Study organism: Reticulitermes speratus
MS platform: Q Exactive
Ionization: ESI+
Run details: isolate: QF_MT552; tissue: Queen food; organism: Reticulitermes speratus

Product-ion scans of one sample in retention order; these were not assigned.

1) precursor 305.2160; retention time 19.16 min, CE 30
M/Z	RA %
69.0707	30
70.0741	4
71.0499	2
111.1174	100
112.1207	21
199.1698	7
200.1728	2

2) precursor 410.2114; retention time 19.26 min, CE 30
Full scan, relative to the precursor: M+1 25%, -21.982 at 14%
M/Z	RA %
55.9350	23
86.8751	23
134.0897	26
248.9014	55
256.0749	30
316.6659	27
317.8663	30
336.1756	43
337.1818	87
355.1945	100

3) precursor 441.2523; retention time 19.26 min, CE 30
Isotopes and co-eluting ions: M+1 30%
M/Z	RA %
109.1015	9
212.8394	9
237.2948	8
320.7903	9
321.2098	38
339.2212	100
340.2242	16
381.2671	12
408.7868	9
428.7671	9

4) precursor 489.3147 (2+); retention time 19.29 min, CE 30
M/Z	RA %
73.0289	12
80.0548	9
87.0447	9
89.0605	95
91.5908	13
102.0681	11
109.1021	8
133.0863	100
155.0995	8
177.1124	30

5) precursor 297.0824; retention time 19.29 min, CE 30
M/Z	RA %
53.9831	34
132.0456	60
181.0262	52
186.1834	49
232.9270	100
247.9023	50
250.9370	70
283.0316	81

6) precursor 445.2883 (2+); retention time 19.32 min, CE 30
M/Z	RA %
69.0708	11
73.0292	9
80.0555	14
87.0448	12
89.0606	100
91.5951	10
102.0682	13
111.1174	11
133.0864	65
177.1120	26

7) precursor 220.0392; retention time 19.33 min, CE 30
M/Z	RA %
87.0448	74
101.0606	67
125.0028	50
135.9459	45
136.9534	100
153.9566	96
155.9338	61
177.9562	57
179.0146	50
205.1595	99

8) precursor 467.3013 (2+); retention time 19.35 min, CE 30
M/Z	RA %
80.0554	8
87.0447	13
89.0605	100
91.5935	7
102.0681	12
124.0815	9
133.0864	78
155.0993	10
177.1122	30
199.1256	7

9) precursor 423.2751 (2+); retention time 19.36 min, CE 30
M/Z	RA %
80.0556	17
89.0606	100
91.5941	26
109.1019	16
127.1119	25
131.0708	17
133.0863	73
149.0237	21
177.1121	30
595.7454	19

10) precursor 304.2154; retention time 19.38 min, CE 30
M/Z	RA %
69.0707	26
71.0499	2
111.1174	100
112.1207	8
199.1696	7

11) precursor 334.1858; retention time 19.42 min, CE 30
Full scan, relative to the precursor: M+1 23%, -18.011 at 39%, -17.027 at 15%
M/Z	RA %
89.0603	58
97.0650	63
101.0601	74
149.0235	81
232.9263	100
250.9337	75
252.9226	52
253.8661	71
268.9104	54
271.8763	60

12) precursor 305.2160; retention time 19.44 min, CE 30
M/Z	RA %
69.0707	30
70.0740	3
71.0500	3
111.1174	100
112.1208	19
199.1696	7
200.1733	2

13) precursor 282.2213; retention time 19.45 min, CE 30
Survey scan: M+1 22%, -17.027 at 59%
M/Z	RA %
95.0866	7
149.0233	6
150.0278	5
151.0272	8
153.8402	6
282.2220	100

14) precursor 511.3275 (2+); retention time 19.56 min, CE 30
M/Z	RA %
87.0446	21
89.0606	100
91.5915	58
113.0600	17
124.0812	16
133.0861	89
177.1129	19
221.0058	15
318.7888	14
964.5526	18

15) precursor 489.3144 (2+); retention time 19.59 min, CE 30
M/Z	RA %
80.0551	10
87.0451	14
89.0606	96
91.5937	11
102.0682	10
133.0863	100
155.0992	9
177.1124	30
199.1261	9
221.1395	11

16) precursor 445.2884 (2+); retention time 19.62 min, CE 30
M/Z	RA %
73.0291	9
80.0556	9
87.0446	9
89.0605	100
91.5912	13
102.0682	18
124.0807	10
133.0863	78
155.0993	8
177.1123	28

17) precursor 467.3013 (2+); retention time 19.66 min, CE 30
M/Z	RA %
73.0290	10
80.0552	9
87.0447	8
89.0605	100
91.5913	11
102.0683	11
124.0816	6
133.0862	74
177.1125	31
535.2941	4

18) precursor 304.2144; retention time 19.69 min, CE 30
M/Z	RA %
69.0707	25
111.1173	100
112.1207	8
199.1696	7

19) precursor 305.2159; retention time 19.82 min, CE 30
M/Z	RA %
69.0707	29
70.0741	4
71.0500	2
111.1174	100
112.1208	19
199.1697	7
200.1731	2

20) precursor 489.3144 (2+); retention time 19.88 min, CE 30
M/Z	RA %
73.0288	11
87.0446	15
89.0606	100
91.5938	23
102.0682	9
113.0600	9
133.0863	76
155.0993	13
177.1121	35
428.2682	9

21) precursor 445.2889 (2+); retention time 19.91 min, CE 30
M/Z	RA %
73.0292	12
80.0554	9
87.0447	11
89.0605	100
91.5919	17
102.0680	16
133.0862	86
177.1128	35
203.1278	11
359.0273	16

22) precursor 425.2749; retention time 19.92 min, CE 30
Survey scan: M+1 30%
M/Z	RA %
76.0665	8
97.0645	9
109.1021	9
111.0816	8
161.0300	100
162.0309	11
210.7626	8
323.2426	28
341.2557	18
412.9099	8

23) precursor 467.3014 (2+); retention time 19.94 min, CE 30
M/Z	RA %
73.0290	7
80.0552	9
87.0446	12
89.0606	100
91.5909	10
102.0680	11
124.0809	7
133.0862	77
177.1122	23
199.1263	9

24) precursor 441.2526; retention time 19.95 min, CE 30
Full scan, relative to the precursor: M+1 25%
M/Z	RA %
123.0808	3
321.2102	48
322.2135	9
339.2207	100
340.2245	20
357.2313	8
358.2378	2
381.2667	17
382.2722	5
395.2469	5

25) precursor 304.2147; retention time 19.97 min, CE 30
M/Z	RA %
69.0707	26
111.1174	100
112.1207	8
199.1697	7

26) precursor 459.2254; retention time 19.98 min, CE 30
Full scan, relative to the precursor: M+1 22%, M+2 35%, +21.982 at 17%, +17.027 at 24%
M/Z	RA %
69.0706	99
95.0864	69
109.1023	96
245.0313	100
259.0475	98
273.0635	67
339.2205	84
373.2504	75
399.2681	94
413.2209	87

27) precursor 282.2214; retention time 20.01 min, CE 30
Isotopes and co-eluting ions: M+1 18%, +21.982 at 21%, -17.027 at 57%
M/Z	RA %
57.0707	5
95.0860	7
136.8513	6
148.0337	7
149.1324	6
182.9738	5
222.9607	6
247.8171	7
282.2216	100

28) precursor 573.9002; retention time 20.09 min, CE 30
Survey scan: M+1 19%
M/Z	RA %
123.0814	100
171.9867	88
336.8995	97
352.1449	94

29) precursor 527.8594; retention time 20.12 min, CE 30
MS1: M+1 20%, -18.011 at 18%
M/Z	RA %
88.1128	40
149.0181	33
422.8045	100
503.3520	39

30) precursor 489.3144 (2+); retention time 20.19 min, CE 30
M/Z	RA %
73.0289	11
80.0552	19
87.0446	15
89.0606	100
91.5932	18
102.0682	14
109.1022	8
133.0863	96
177.1126	29
417.2193	11

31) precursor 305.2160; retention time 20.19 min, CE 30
M/Z	RA %
69.0707	29
70.0741	3
71.0499	3
111.1174	100
112.1207	20
199.1696	7
200.1728	2

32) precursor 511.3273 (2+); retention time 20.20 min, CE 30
M/Z	RA %
89.0606	100
91.5907	33
133.0862	90
155.0995	13
177.1127	28
219.3876	14
223.9292	14
375.7456	12
377.3962	12
503.9435	14

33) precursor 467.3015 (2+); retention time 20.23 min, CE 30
M/Z	RA %
73.0290	9
80.0553	12
87.0447	8
89.0605	100
102.0681	16
124.0810	11
133.0863	73
155.0995	9
177.1126	27
422.8006	9

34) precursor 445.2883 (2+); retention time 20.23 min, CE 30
M/Z	RA %
69.0707	10
80.0552	13
87.0448	15
89.0605	100
91.5932	17
102.0683	11
111.1173	7
133.0863	57
155.0992	8
177.1122	26

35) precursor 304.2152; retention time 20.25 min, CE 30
M/Z	RA %
69.0707	26
71.0499	2
111.1174	100
112.1207	8
199.1696	7

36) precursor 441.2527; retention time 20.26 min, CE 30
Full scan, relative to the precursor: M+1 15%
M/Z	RA %
109.1013	14
115.9008	12
161.9419	13
209.1494	11
223.2621	15
321.2108	64
322.2153	18
339.2211	100
340.2246	16
357.2329	15

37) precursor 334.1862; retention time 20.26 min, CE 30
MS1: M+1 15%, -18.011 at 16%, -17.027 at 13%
M/Z	RA %
89.0604	100
97.0654	92
101.0602	68
111.0810	47
113.0602	77
149.0234	58
232.9245	78
250.9351	95
252.9225	53
271.8774	58

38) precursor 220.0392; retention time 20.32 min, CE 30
M/Z	RA %
87.0446	43
101.0600	40
118.9424	43
135.9459	59
136.9536	67
153.9566	61
175.1487	46
177.9554	46
179.0009	38
205.1596	100

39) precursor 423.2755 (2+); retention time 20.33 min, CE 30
M/Z	RA %
89.0607	73
91.5896	26
91.5954	26
97.0652	16
127.1119	18
133.0863	100
149.0240	29
177.1124	36
371.8680	19
662.4396	16

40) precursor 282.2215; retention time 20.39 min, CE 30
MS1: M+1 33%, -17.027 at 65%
M/Z	RA %
57.0706	7
149.0218	7
150.0279	7
151.0287	11
172.8498	6
222.9611	9
273.9706	7
282.2219	100

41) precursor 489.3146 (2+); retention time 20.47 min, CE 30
M/Z	RA %
73.0291	10
80.0553	10
87.0448	17
89.0606	100
91.5911	10
124.0819	9
133.0864	83
155.0993	14
177.1121	31
221.1397	11

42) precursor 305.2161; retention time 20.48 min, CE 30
M/Z	RA %
69.0708	28
70.0741	3
71.0499	2
111.1175	100
112.1208	20
199.1696	7

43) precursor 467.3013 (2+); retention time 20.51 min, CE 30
M/Z	RA %
73.0290	8
80.0553	8
87.0448	12
89.0605	100
91.5957	7
102.0681	8
124.0807	7
133.0862	76
134.0901	7
177.1121	26

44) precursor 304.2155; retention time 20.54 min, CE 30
M/Z	RA %
69.0707	25
71.0499	2
111.1174	100
112.1207	8
199.1696	8

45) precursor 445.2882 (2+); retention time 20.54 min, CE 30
M/Z	RA %
73.0291	12
80.0551	11
87.0446	16
89.0606	100
91.5900	14
91.5962	11
102.0681	15
111.1174	10
133.0863	65
177.1127	35

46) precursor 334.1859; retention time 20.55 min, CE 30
M/Z	RA %
95.0865	61
97.0652	100
101.0602	63
113.0603	60
115.0755	64
149.0238	93
232.9262	57
250.9356	57
253.8654	74
268.9120	50

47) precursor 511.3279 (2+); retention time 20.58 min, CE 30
M/Z	RA %
89.0605	100
91.5913	18
102.0678	19
109.1017	13
123.1175	13
133.0864	59
177.1121	27
429.8811	15
821.2104	14
926.3771	15

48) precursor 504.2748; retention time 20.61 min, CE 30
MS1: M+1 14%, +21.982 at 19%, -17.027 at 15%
M/Z	RA %
55.9352	46
72.9379	23
123.0810	23
125.9612	30
176.9033	23
191.9719	100
220.0559	24
229.2724	23
252.0322	26
502.4148	25

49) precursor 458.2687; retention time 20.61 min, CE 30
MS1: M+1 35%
M/Z	RA %
72.9376	64
83.0863	78
90.9481	67
109.1017	71
140.0537	71
151.1487	84
356.1637	100

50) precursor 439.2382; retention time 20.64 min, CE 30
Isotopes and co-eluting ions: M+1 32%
M/Z	RA %
55.9352	100
69.0707	42
71.9303	47
90.9484	83
109.1011	47
146.9738	50
151.9772	76
288.9466	52
322.1597	42
361.2063	49

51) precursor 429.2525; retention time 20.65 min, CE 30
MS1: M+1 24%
M/Z	RA %
109.0654	16
309.2088	23
327.2216	100
328.2250	20
329.3521	17
345.2316	69

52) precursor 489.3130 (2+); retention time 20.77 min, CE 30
M/Z	RA %
80.0553	11
87.0448	17
89.0606	100
91.5908	17
97.0652	10
102.0681	10
133.0863	84
177.1122	40
327.2212	32
345.2318	21

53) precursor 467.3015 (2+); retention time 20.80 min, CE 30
M/Z	RA %
73.0290	11
80.0555	10
87.0447	14
89.0605	100
91.5924	13
102.0681	13
133.0864	93
155.0993	10
177.1124	30
221.1387	11

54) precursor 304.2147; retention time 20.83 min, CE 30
M/Z	RA %
69.0707	26
71.0499	2
111.1174	100
112.1207	9
199.1696	7

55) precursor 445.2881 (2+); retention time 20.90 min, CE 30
M/Z	RA %
69.0705	10
80.0554	11
87.0445	14
89.0605	100
102.0681	13
111.1177	15
124.0814	13
133.0863	79
177.1124	38
359.0269	11

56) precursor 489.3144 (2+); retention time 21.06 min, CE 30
M/Z	RA %
73.0291	12
80.0554	9
87.0451	15
89.0606	100
91.5939	14
102.0679	12
113.0604	8
133.0863	92
155.0985	10
177.1126	37

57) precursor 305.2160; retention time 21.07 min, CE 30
M/Z	RA %
69.0707	27
70.0741	4
71.0499	2
111.1174	100
112.1207	18
199.1696	7
200.1728	2

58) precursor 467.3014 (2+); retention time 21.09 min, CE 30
M/Z	RA %
73.0293	9
80.0552	17
87.0447	14
89.0606	100
91.5927	8
102.0683	18
124.0812	14
133.0863	90
177.1126	33
221.1394	10

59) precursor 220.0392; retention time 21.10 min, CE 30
M/Z	RA %
115.0760	55
118.9423	54
135.9458	95
136.9531	76
153.9559	88
155.9336	73
159.1168	55
161.1331	56
179.0006	64
205.1591	100

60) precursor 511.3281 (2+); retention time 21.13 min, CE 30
M/Z	RA %
87.0445	16
89.0605	100
91.5926	16
99.2276	12
123.1175	12
133.0865	69
177.1126	28
217.3517	12
550.2994	11
798.6421	12

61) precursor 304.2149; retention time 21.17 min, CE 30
M/Z	RA %
69.0707	26
71.0499	2
111.1174	100
112.1207	8
199.1696	7

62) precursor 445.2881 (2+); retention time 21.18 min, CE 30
M/Z	RA %
73.0291	10
80.0554	16
87.0448	12
89.0606	100
102.0680	12
124.0809	11
133.0864	80
155.0992	11
177.1121	34
203.1287	11

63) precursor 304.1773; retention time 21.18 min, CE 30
M/Z	RA %
69.0707	25
71.0500	2
111.1174	100
112.1207	8
199.1696	7

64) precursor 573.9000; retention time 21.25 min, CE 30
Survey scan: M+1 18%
M/Z	RA %
53.9842	36
81.7881	40
84.3827	46
87.5554	43
91.5928	100
148.9937	52
187.5232	42
215.5468	59
429.4996	50

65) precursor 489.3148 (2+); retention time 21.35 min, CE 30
M/Z	RA %
80.0552	11
87.0449	12
89.0605	100
99.0442	8
102.0680	17
124.0808	11
133.0866	68
177.1128	23
329.1781	18
347.1891	8

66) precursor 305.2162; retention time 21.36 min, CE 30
M/Z	RA %
69.0708	28
70.0742	3
71.0500	3
111.1174	100
112.1208	20
199.1699	7
200.1732	2

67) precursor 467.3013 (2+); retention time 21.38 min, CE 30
M/Z	RA %
73.0293	7
80.0554	11
87.0449	14
89.0605	100
91.5920	10
102.0681	9
124.0808	10
133.0863	84
155.0990	7
177.1125	31

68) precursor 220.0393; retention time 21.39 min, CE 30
M/Z	RA %
57.0707	38
87.0450	67
95.0860	42
136.9536	72
147.0507	42
153.9560	68
159.9695	59
177.9561	42
179.0142	38
205.1599	100

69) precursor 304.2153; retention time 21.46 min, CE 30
M/Z	RA %
69.0707	25
111.1174	100
112.1207	8
199.1697	8

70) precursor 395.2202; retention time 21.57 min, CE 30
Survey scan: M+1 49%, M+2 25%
M/Z	RA %
62.9310	55
69.0708	61
73.0656	55
97.0651	100
269.0137	78
285.9091	68

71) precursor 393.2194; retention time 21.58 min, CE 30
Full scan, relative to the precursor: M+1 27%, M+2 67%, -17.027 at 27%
M/Z	RA %
57.0708	15
71.0864	20
97.0651	5
115.0760	4
149.0236	100
150.0268	62
151.0284	10
167.0348	8
293.1049	4
308.8996	8

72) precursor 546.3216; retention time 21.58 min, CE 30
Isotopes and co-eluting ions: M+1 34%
M/Z	RA %
55.9355	80
62.9814	55
97.0656	80
256.0763	87
367.1273	73
370.1797	100

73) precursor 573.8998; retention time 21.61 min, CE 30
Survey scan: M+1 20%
M/Z	RA %
54.2491	20
55.8143	18
60.8583	20
69.5847	18
91.5943	100
91.6095	23
243.3727	23
326.8348	25
426.6194	25

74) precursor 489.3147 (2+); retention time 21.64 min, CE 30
M/Z	RA %
73.0290	10
80.0553	12
87.0451	8
89.0605	100
91.5937	12
102.0681	14
124.0811	16
133.0864	86
177.1125	26
329.1772	26

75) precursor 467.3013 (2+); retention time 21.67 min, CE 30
M/Z	RA %
73.0293	7
73.0654	8
80.0553	13
87.0448	14
89.0606	100
102.0682	10
124.0811	14
133.0863	70
177.1125	27
199.1259	10

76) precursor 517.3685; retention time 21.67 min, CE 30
M/Z	RA %
149.0130	26
187.0278	39
205.0388	100
223.0492	26
341.2351	25
361.2554	20
375.2674	14
401.2862	68
402.2892	18
415.2720	53

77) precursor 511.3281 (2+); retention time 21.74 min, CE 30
M/Z	RA %
87.0448	16
89.0604	100
91.5917	43
91.5969	15
123.1169	14
133.0863	65
177.1128	23
318.4747	13
338.8028	19
530.0233	12

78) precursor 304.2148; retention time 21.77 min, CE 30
M/Z	RA %
69.0707	26
71.0499	2
111.1174	100
112.1207	9
199.1696	7

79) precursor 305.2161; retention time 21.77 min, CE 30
M/Z	RA %
69.0707	29
70.0741	3
71.0499	3
111.1174	100
112.1207	20
199.1695	7
200.1727	3

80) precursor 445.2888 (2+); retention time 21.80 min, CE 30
M/Z	RA %
73.0290	12
80.0552	12
87.0448	11
89.0606	100
102.0682	15
133.0863	75
177.1127	30
203.1274	9
221.1394	9
359.0280	9

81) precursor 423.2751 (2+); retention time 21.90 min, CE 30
M/Z	RA %
89.0603	100
91.5905	25
91.5959	23
133.0863	71
149.0236	19
169.2260	14
177.1122	34
251.0472	21
302.0521	14
814.1077	14

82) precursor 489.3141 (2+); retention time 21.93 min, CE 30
M/Z	RA %
80.0554	10
87.0450	10
89.0606	100
91.5905	21
91.5967	9
97.0648	12
102.0684	12
113.0603	9
133.0862	81
177.1121	33

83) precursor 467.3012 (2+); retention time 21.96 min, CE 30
M/Z	RA %
80.0552	11
87.0446	13
89.0606	100
91.5903	8
91.5957	8
102.0682	9
124.0810	9
133.0863	73
146.0942	7
177.1127	29

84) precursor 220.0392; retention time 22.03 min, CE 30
M/Z	RA %
87.0447	53
89.0605	63
125.0031	53
135.9456	71
136.9536	49
153.9566	69
155.9350	57
161.1327	64
177.9564	72
205.1588	100

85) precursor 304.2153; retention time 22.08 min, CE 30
M/Z	RA %
69.0707	27
71.0500	2
111.1174	100
112.1207	8
199.1696	7

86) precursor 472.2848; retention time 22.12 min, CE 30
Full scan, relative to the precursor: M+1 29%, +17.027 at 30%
M/Z	RA %
55.9352	76
71.9302	28
72.9378	47
90.9483	100
128.9636	26
151.9772	42
357.2099	69
375.2206	51
401.0226	23
401.2852	34

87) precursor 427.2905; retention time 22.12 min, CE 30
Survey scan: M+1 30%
M/Z	RA %
143.0198	2
161.0300	100
162.0312	11
170.1790	2
179.0408	5
221.0872	4
361.2817	5
427.2908	7

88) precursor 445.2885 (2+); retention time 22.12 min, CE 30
M/Z	RA %
73.0292	11
80.0554	9
87.0447	12
89.0605	100
91.5917	17
102.0681	13
124.0811	9
133.0863	78
155.0996	7
177.1124	25

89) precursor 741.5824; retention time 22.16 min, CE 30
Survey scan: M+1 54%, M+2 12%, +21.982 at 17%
M/Z	RA %
173.0394	16
341.3048	27
361.2545	12
401.2848	100
402.2861	20
419.2978	20
443.3318	12
629.5313	33
630.5340	12
637.5342	12

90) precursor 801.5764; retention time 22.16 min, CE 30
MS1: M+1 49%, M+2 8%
M/Z	RA %
323.2245	24
324.2274	12
341.2368	100
342.2397	39
359.2476	36
360.2514	14
383.2852	10
397.2626	11
443.2691	23
444.2728	16

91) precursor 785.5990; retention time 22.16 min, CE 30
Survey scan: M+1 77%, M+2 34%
M/Z	RA %
161.0296	100
162.0316	30
361.2794	17
399.2969	46
400.2996	33
401.2929	13
427.2910	30
428.2932	24
429.2888	15
666.5549	17

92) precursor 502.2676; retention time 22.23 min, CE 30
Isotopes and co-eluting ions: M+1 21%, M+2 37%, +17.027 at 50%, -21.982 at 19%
M/Z	RA %
150.9909	7
194.9800	49
233.0328	8
323.2260	19
341.2367	100
359.2477	38
383.2828	10
397.2640	12
401.2930	7
443.2697	12

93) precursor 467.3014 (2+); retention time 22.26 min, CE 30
M/Z	RA %
73.0291	14
80.0552	12
87.0449	12
89.0606	100
91.5926	17
124.0812	12
133.0864	78
161.0299	16
177.1127	37
427.2920	15

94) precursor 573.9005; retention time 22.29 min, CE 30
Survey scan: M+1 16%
M/Z	RA %
92.1096	28
98.0187	28
167.7893	29
171.7856	34
206.0914	27
220.2545	30
325.2199	29
404.3278	29
408.7882	51
426.7972	100

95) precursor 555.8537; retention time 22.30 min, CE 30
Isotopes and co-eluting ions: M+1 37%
M/Z	RA %
69.0708	58
85.1023	57
89.0604	77
109.1023	65
111.0460	51
194.1346	53
251.3168	50
272.8482	55
336.8068	66
422.8037	100

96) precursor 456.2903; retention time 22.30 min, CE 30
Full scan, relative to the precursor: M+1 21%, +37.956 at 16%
M/Z	RA %
55.9351	12
66.0617	12
66.9706	14
82.9505	13
191.0695	15
197.8648	15
252.9996	17
337.1826	65
355.1930	100
356.1967	30

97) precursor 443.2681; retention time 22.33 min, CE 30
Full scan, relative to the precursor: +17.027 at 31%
M/Z	RA %
57.0706	42
69.0704	39
97.1016	45
109.1018	95
111.1174	57
123.1172	100
139.1124	55
203.1282	86
341.2376	47
359.2519	38

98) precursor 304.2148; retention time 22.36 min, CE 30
M/Z	RA %
69.0707	26
71.0499	2
111.1174	100
112.1207	8
199.1696	7

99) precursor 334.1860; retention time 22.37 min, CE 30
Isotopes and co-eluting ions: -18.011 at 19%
M/Z	RA %
95.0860	61
97.0652	74
99.0446	57
101.0603	96
113.0605	57
133.0861	44
149.0240	100
232.9246	56
250.9383	54
253.8665	59

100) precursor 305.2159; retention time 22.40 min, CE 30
M/Z	RA %
69.0707	28
70.0740	4
71.0500	3
111.1174	100
112.1208	19
199.1697	6
200.1731	2
